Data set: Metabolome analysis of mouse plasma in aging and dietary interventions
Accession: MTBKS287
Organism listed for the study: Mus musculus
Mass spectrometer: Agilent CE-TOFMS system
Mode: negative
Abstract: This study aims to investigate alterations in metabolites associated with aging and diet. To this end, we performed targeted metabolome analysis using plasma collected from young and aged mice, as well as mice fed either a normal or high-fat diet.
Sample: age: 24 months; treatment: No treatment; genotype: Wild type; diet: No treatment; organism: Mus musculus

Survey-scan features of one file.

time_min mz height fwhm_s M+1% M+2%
12.94 121.779 1.5e3 7 - -
12.96 58.941 4.5e3 8 - -
12.96 120.868 2.5e3 3 - -
12.96 121.316 2.1e3 6 - -
12.96 123.993 1.9e3 15 - -
12.97 92.218 4.3e3 8 - -
12.97 61.163 2.3e3 6 - -
12.97 118.780 1.7e3 7 - -
12.98 58.883 4.1e3 9 - -
12.99 60.116 8.7e3 7 - -
12.99 94.015 4.7e3 17 - -
12.99 123.989 2.0e3 5 - -
12.99 118.078 1.8e3 6 - -
12.99 106.021 1.6e3 13 - -
13.00 120.523 3.6e3 4 - -
13.01 58.811 4.1e3 6 - -
13.01 60.645 3.4e3 7 - -
13.01 120.811 2.7e3 6 - -
13.01 152.059 1.8e3 65 - -
13.02 194.989 2.7e3 22 - -
13.02 171.009 2.4e3 3 - -
13.04 58.731 4.1e3 11 - -
13.04 118.926 1.6e3 6 - -
13.04 117.978 1.5e3 6 - -
13.06 121.291 2.0e3 3 - -
13.07 60.184 6.2e3 10 - -
13.07 60.954 2.6e3 9 - -
13.07 121.470 1.7e3 4 - -
13.07 118.009 1.7e3 6 - -
13.07 117.933 1.4e3 5 - -
13.08 91.004 4.6e3 110 - -
13.08 118.502 1.8e3 6 - -
13.08 150.048 1.7e3 13 - -
13.09 59.950 7.3e3 5 - -
13.09 120.358 4.6e3 8 - -
13.09 120.625 3.3e3 6 - -
13.09 187.100 2.5e3 3 - -
13.09 118.217 1.9e3 5 - -
13.09 682.021 1.5e3 23 - -
13.10 60.166 6.7e3 11 - -
13.10 121.227 2.1e3 9 - -
13.10 121.496 1.8e3 6 - -
13.11 60.337 5.0e3 7 - -
13.11 120.408 4.2e3 5 - -
13.11 60.555 3.7e3 11 - -
13.12 123.989 1.8e3 5 - -
13.12 121.650 1.5e3 9 - -
13.13 59.945 7.5e3 9 - -
13.13 134.047 2.4e3 5 - -
13.13 121.843 1.4e3 3 - -
13.14 121.240 2.3e3 5 - -
13.16 58.838 4.3e3 5 - -
13.16 144.991 2.4e3 5 - -
13.17 60.627 3.4e3 4 - -
13.19 150.044 1.4e3 10 - -
13.20 62.061 1.5e3 8 - -
13.20 117.959 1.4e3 7 - -
13.22 92.246 4.1e3 5 - -
13.23 103.011 3.2e3 4 - -
13.23 120.664 3.2e3 7 - -
13.23 118.261 1.9e3 5 - -
13.23 61.481 1.7e3 5 - -
13.23 61.700 1.5e3 7 - -
13.24 134.044 2.8e3 154 - -
13.24 118.628 1.7e3 6 - -
13.24 72.995 1.5e3 84 - -
13.24 77.023 1.5e3 13 - -
13.26 59.787 1.0e4 9 - -
13.26 58.731 3.9e3 5 - -
13.26 60.745 2.9e3 11 - -
13.26 118.691 1.7e3 5 - -
13.27 124.993 3.2e3 4 - -
13.27 62.028 2.4e3 5 - -
13.28 144.995 2.1e3 7 - -
13.29 60.121 8.8e3 7 - -
13.29 92.358 2.8e3 5 - -
13.29 137.047 2.0e3 59 - -
13.29 121.624 1.6e3 5 - -
13.30 92.313 3.1e3 7 - -
13.30 194.989 2.8e3 13 - -
13.31 60.337 5.0e3 6 - -
13.33 119.841 7.6e3 7 - -
13.33 120.549 3.7e3 7 - -
13.33 120.881 2.5e3 5 - -
13.36 61.090 3.1e3 5 - -
13.37 61.317 2.0e3 9 - -
13.37 61.491 1.7e3 9 - -
13.38 59.860 9.0e3 5 - -
13.38 60.410 4.6e3 7 - -
13.39 58.824 4.1e3 7 - -
13.39 61.445 1.8e3 7 - -
13.39 121.701 1.5e3 5 - -
13.40 120.173 7.2e3 6 - -
13.40 60.581 3.6e3 6 - -
13.40 123.989 1.6e3 6 - -
13.41 123.993 1.7e3 21 - -
13.42 60.184 6.4e3 17 - -
13.42 58.941 4.4e3 18 - -
13.42 61.090 3.0e3 9 - -
13.42 61.865 1.4e3 9 - -
13.46 60.514 3.9e3 6 - -
13.46 86.003 1.5e3 120 - -
13.47 94.016 4.5e3 53 - -
13.47 65.998 1.4e3 8 - -
13.48 121.227 2.2e3 8 - -
13.48 106.021 1.8e3 7 - -
13.49 61.299 2.2e3 9 - -
13.52 118.540 1.7e3 7 - -
13.52 61.573 1.6e3 4 - -
13.53 121.458 1.7e3 4 - -
13.53 152.064 1.6e3 4 - -
13.55 92.190 4.5e3 6 - -
13.55 58.892 3.9e3 7 - -
13.55 60.799 2.8e3 7 - -
13.55 682.030 1.4e3 6 - -
13.56 66.001 1.4e3 10 - -
13.57 120.766 2.9e3 6 - -
13.57 144.991 2.2e3 11 - -
13.59 118.932 1.7e3 7 - -
13.59 682.020 1.4e3 7 - -
13.60 92.147 1.0e4 7 - -
13.61 92.470 2.2e3 3 - -
13.62 60.184 6.4e3 5 - -
13.62 60.391 4.7e3 7 - -
13.62 120.383 4.3e3 5 - -
13.62 58.713 4.1e3 8 - -
13.62 92.425 2.4e3 7 - -
13.63 121.143 2.8e3 5 - -
13.63 120.843 2.6e3 5 - -
13.63 123.989 1.8e3 10 - -
13.65 60.532 3.8e3 4 - -
13.65 122.041 2.7e3 9 - -
13.65 60.958 2.4e3 5 - -
13.65 121.425 1.9e3 5 - -
13.65 61.509 1.7e3 3 - -
13.65 61.687 1.5e3 9 - -
13.66 58.607 3.6e3 5 - -
13.66 194.983 2.6e3 10 - -
13.66 120.971 2.3e3 7 - -
13.67 65.997 1.6e3 8 - -
13.68 120.173 7.0e3 11 - -
13.69 119.898 7.2e3 5 - -
13.69 61.828 1.4e3 4 - -
13.70 58.856 3.9e3 4 - -
13.71 682.029 1.5e3 4 - -
13.72 58.909 4.0e3 7 - -
13.72 121.201 2.3e3 7 - -
13.72 124.036 1.8e3 7 - -
13.72 94.991 1.6e3 18 - -
13.73 58.647 3.9e3 10 - -
13.73 152.063 1.8e3 9 - -
13.73 118.426 1.8e3 6 - -
13.73 61.664 1.5e3 6 - -
13.75 144.995 2.2e3 23 - -
13.75 118.958 1.6e3 6 - -
13.76 294.981 2.1e3 161 - -
13.76 61.381 1.9e3 8 - -
13.77 58.918 4.0e3 9 - -
13.77 106.021 1.8e3 11 - -
13.78 120.210 5.8e3 7 - -
13.78 229.012 2.3e3 3 - -
13.80 60.337 4.9e3 4 - -
13.80 61.801 1.4e3 6 - -
13.81 92.133 9.8e3 4 - -
13.81 60.310 5.4e3 5 - -
13.81 58.941 4.7e3 18 - -
13.81 57.035 3.3e3 3 - -
13.81 61.135 2.4e3 4 - -
13.81 144.990 2.3e3 6 - -
13.81 121.278 2.0e3 6 - -
13.82 119.962 6.4e3 5 - -
13.82 119.988 6.1e3 9 - -
13.82 123.991 2.1e3 17 - -
13.83 120.536 3.6e3 5 - -
13.83 122.044 2.8e3 10 - -
13.83 120.945 2.4e3 5 - -
13.83 118.015 1.9e3 3 - -
13.83 73.030 1.4e3 59 - -
13.87 187.039 7.7e3 10 - -
13.87 85.027 2.5e3 10 - -
13.87 125.006 1.6e3 4 - -
13.88 135.032 2.9e3 15 - -
13.88 89.320 2.5e3 7 - -
13.88 118.736 1.5e3 7 - -
13.89 60.817 2.6e3 9 - -
13.89 89.452 1.9e3 4 - -
13.90 186.045 2.3e3 8 - -
13.91 710.049 4.5e3 13 - -
13.92 61.308 1.9e3 8 - -
13.92 61.842 1.4e3 7 - -
13.93 59.913 7.8e3 4 - -
13.93 92.190 4.5e3 5 - -
13.93 58.571 3.0e3 7 - -
13.95 58.937 4.2e3 5 - -
13.96 58.731 3.9e3 5 - -
13.96 60.835 2.7e3 5 - -
13.96 61.710 1.5e3 5 - -
13.97 58.767 3.9e3 6 - -
13.97 120.766 2.8e3 7 - -
13.97 144.995 2.1e3 11 - -
